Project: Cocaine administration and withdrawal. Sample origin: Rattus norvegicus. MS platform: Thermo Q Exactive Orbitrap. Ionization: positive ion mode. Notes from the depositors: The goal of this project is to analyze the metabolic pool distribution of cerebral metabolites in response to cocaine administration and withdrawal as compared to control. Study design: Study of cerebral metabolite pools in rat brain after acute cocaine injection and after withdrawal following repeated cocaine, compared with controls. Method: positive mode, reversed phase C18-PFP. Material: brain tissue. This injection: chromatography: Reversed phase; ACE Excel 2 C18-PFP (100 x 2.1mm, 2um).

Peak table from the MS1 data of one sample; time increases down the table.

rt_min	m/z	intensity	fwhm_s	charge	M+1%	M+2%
4.91	329.1	7.0e4	3	-	-	-
4.91	376.1	5.3e4	3	-	-	-
4.91	374.1	4.8e4	2	-	-	-
4.91	349.2	3.1e4	7	-	-	-
4.91	262.9	1.0e5	3	-	-	-
4.91	374.9	8.7e4	2	-	-	-
4.91	253.1	8.6e4	3	-	-	-
4.91	293.2	7.0e4	3	-	-	-
4.91	405.3	5.9e4	3	-	-	-
4.91	265.1	5.1e4	3	-	-	-
4.91	297.0	4.7e4	4	-	-	-
4.91	310.3	4.4e4	3	-	-	-
4.91	414.2	4.0e4	3	-	-	-
4.91	292.1	3.6e4	4	-	-	-
4.91	385.0	3.5e4	3	-	-	-
4.92	270.1	1.0e5	2	-	-	-
4.92	275.1	4.4e4	4	-	-	-
4.92	390.4	3.2e4	3	-	-	-
4.93	415.2	5.1e4	3	-	-	-
4.93	244.1	1.3e5	2	-	-	-
4.93	505.8	8.2e4	4	1	32	-
4.93	95.5	6.7e4	2	-	-	-
4.93	86.5	6.0e4	5	-	-	-
4.93	249.2	5.3e4	11	-	-	-
4.93	266.1	4.0e4	5	-	-	-
4.93	113.2	3.0e4	17	-	-	-
4.94	489.1	3.2e4	9	-	-	-
4.95	268.1	7.0e4	3	-	-	-
4.96	505.4	4.8e4	3	-	-	-
4.96	500.2	4.5e4	4	-	-	-
4.96	201.0	1.1e5	6	-	-	-
4.97	473.4	7.4e4	2	1	31	30
4.97	238.1	3.9e4	3	-	-	-
4.97	482.2	3.0e4	4	-	-	-
4.97	465.0	3.0e4	3	-	-	-
4.98	248.1	8.5e4	3	-	-	-
4.98	451.2	7.6e4	2	1	46	-
4.98	343.3	6.9e4	2	1	34	-
4.98	231.2	6.0e4	6	-	-	-
4.98	350.2	4.8e4	6	-	-	-
4.98	466.1	3.9e4	3	-	-	-
4.98	394.3	3.0e4	6	-	-	-
4.98	498.1	1.4e5	2	1	30	-
4.98	338.1	5.6e4	2	-	-	-
4.98	318.2	4.0e4	6	-	-	-
4.99	246.1	8.0e4	3	-	-	-
4.99	233.2	6.2e4	8	-	-	-
4.99	250.1	5.8e4	2	-	-	-
5.00	95.7	8.6e4	4	-	-	-
5.00	304.1	5.0e4	5	-	-	-
5.00	194.3	4.1e4	8	-	-	-
5.01	264.0	8.4e4	2	-	-	-
5.01	269.1	7.9e4	3	-	-	-
5.01	232.1	1.1e5	2	-	-	-
5.01	215.2	8.1e4	2	-	-	-
5.01	221.2	5.6e4	6	-	-	-
5.01	262.1	5.5e4	3	-	-	-
5.01	214.3	4.3e4	3	-	-	-
5.02	258.0	1.2e5	2	-	-	-
5.02	326.4	1.1e5	2	-	-	-
5.02	254.1	8.3e4	2	-	-	-
5.02	241.2	5.2e4	3	-	-	-
5.02	237.2	5.1e4	8	-	-	-
5.02	286.2	3.9e4	21	-	-	-
5.03	299.4	1.1e5	2	-	-	-
5.03	294.2	8.7e4	2	-	-	-
5.03	287.1	3.1e4	25	-	-	-
5.03	196.8	1.4e5	27	-	-	-
5.04	271.2	1.3e5	2	-	-	-
5.04	96.0	1.2e5	3	-	-	-
5.04	599.0	6.0e4	2	-	-	-
5.04	446.3	4.7e4	3	-	-	-
5.04	447.2	4.3e4	3	-	-	-
5.04	448.2	3.1e4	7	-	-	-
5.05	239.3	1.0e5	2	-	-	-
5.05	295.2	7.2e4	3	-	-	-
5.05	526.3	3.6e4	5	-	-	-
5.05	558.3	3.4e4	3	-	-	-
5.06	216.2	7.9e4	8	-	-	-
5.06	563.4	3.5e4	3	-	-	-
5.06	251.1	1.2e5	2	-	-	-
5.06	339.3	8.6e4	2	-	-	-
5.06	389.2	6.5e4	3	1	40	-
5.06	333.2	5.2e4	4	-	-	-
5.06	373.2	3.8e4	5	-	-	-
5.06	391.1	3.7e4	4	-	-	-
5.07	520.0	8.7e4	3	-	-	-
5.08	284.1	1.4e5	2	-	-	-
5.08	285.2	4.7e4	6	-	-	-
5.08	454.1	1.2e5	2	1	36	-
5.08	261.4	9.5e4	2	-	-	-
5.08	400.4	5.9e4	2	-	-	-
5.08	459.3	5.2e4	3	-	-	-
5.08	302.2	4.7e4	13	-	-	-
5.08	554.1	4.3e4	2	-	-	-
5.08	519.3	3.0e4	5	-	-	-
5.09	325.1	1.2e5	2	-	-	-
5.09	539.6	1.0e5	2	-	-	-
5.09	545.5	4.2e4	2	-	-	-
5.09	525.3	4.1e4	3	-	-	-
5.09	503.2	3.6e4	4	-	-	-
5.09	521.0	3.6e4	6	-	-	-
5.09	523.2	3.5e4	2	-	-	-
5.09	546.7	3.2e4	4	-	-	-
5.10	426.4	1.3e5	2	1	33	-
5.10	570.2	1.1e5	2	1	40	20
5.10	569.6	4.3e4	2	-	-	-
5.12	244.1	1.0e5	4	-	-	-
5.12	616.3	3.3e4	3	-	-	-
5.12	194.3	3.1e4	15	-	-	-
5.12	358.3	3.0e4	9	-	-	-
5.13	243.2	1.2e5	3	-	-	-
5.13	259.3	8.6e4	2	-	-	-
5.13	328.4	4.3e4	3	-	-	-
5.13	351.3	3.6e4	5	-	-	-
5.13	621.3	3.5e4	4	-	-	-
5.14	225.1	1.0e5	2	-	-	-
5.14	344.0	9.9e4	2	-	-	-
5.14	236.2	8.9e4	2	-	-	-
5.14	265.2	8.8e4	2	-	-	-
5.14	282.8	8.1e4	4	-	-	-
5.14	327.3	6.0e4	3	-	-	-
5.14	423.1	4.8e4	7	-	-	-
5.14	242.2	4.0e4	5	-	-	-
5.14	595.3	3.6e4	10	-	-	-
5.14	608.4	3.4e4	2	-	-	-
5.14	646.2	8.8e4	3	-	-	-
5.14	383.0	8.7e4	2	-	-	-
5.14	669.2	8.6e4	2	1	47	-
5.14	428.4	7.5e4	2	-	-	-
5.14	378.0	5.4e4	2	-	-	-
5.14	456.0	5.3e4	2	-	-	-
5.14	384.1	5.2e4	2	-	-	-
5.14	345.2	4.5e4	2	-	-	-
5.14	377.2	4.4e4	3	-	-	-
5.14	463.6	4.1e4	2	-	-	-
5.14	668.2	3.7e4	5	-	-	-
5.15	322.4	4.7e4	2	-	-	-
5.15	881.6	3.8e4	10	-	-	-
5.15	385.2	3.3e4	4	-	-	-
5.16	466.2	5.8e4	3	-	-	-
5.16	468.3	3.9e4	4	-	-	-
5.16	382.2	3.3e4	3	-	-	-
5.16	393.2	3.1e4	17	-	-	-
5.16	331.4	1.4e5	2	-	-	-
5.16	320.1	1.3e5	2	1	29	-
5.16	297.2	1.1e5	2	-	-	-
5.16	650.5	9.6e4	2	1	55	-
5.16	296.2	7.2e4	2	-	-	-
5.16	95.7	6.9e4	9	-	-	-
5.16	574.1	5.5e4	2	1	60	-
5.16	298.2	4.3e4	5	-	-	-
5.16	467.4	3.6e4	4	-	-	-
5.16	387.3	3.5e4	5	-	-	-
5.16	482.2	3.4e4	4	-	-	-
5.17	294.1	7.4e4	2	-	-	-
5.17	277.2	6.0e4	3	-	-	-
5.17	637.7	3.0e4	9	-	-	-
5.18	674.4	3.8e4	2	-	-	-
5.18	508.3	3.1e4	12	-	-	-
5.18	642.2	1.3e5	2	1	48	-
5.18	341.3	8.0e4	2	-	-	-
5.18	533.8	5.2e4	3	-	-	-
5.18	431.4	4.6e4	2	-	-	-
5.18	550.2	4.0e4	7	-	-	-
5.18	679.5	3.5e4	3	-	-	-
5.18	599.6	3.3e4	4	-	-	-
5.18	440.8	3.2e4	4	-	-	-
5.18	534.8	3.0e4	3	-	-	-
5.19	456.5	7.9e4	3	-	-	-
5.19	249.2	6.1e4	5	-	-	-
5.20	258.1	4.3e4	7	-	-	-
5.20	641.7	3.8e4	2	-	-	-
5.20	193.2	3.6e4	7	-	-	-
5.21	359.9	1.1e5	2	-	-	-
5.21	365.2	5.8e4	2	-	-	-
5.21	319.2	6.9e4	2	-	-	-
5.21	283.4	5.3e4	3	-	-	-
5.21	590.1	3.3e4	2	-	-	-
5.22	314.1	1.4e5	3	1	29	-
5.22	332.1	1.2e5	2	-	-	-
5.22	245.1	5.5e4	3	-	-	-
5.22	276.1	5.1e4	7	-	-	-
5.22	274.2	4.1e4	7	-	-	-
5.22	281.2	4.1e4	8	-	-	-
5.23	262.1	1.4e5	2	-	-	-
5.23	267.3	7.1e4	3	-	-	-
5.23	255.2	6.4e4	6	-	-	-
5.23	268.3	6.2e4	2	-	-	-
5.23	550.5	3.0e4	4	-	-	-
5.23	463.3	4.9e4	2	-	-	-
5.23	865.7	3.3e4	5	-	-	-
5.23	469.1	3.2e4	3	-	-	-
5.24	461.2	1.2e5	2	1	22	-
5.24	422.2	6.8e4	2	-	-	-
5.24	420.1	6.1e4	2	-	-	-
5.24	425.2	5.8e4	2	-	-	-
5.24	429.2	5.7e4	2	-	-	-
5.24	614.4	4.0e4	1	-	-	-
5.24	392.3	4.0e4	2	-	-	-
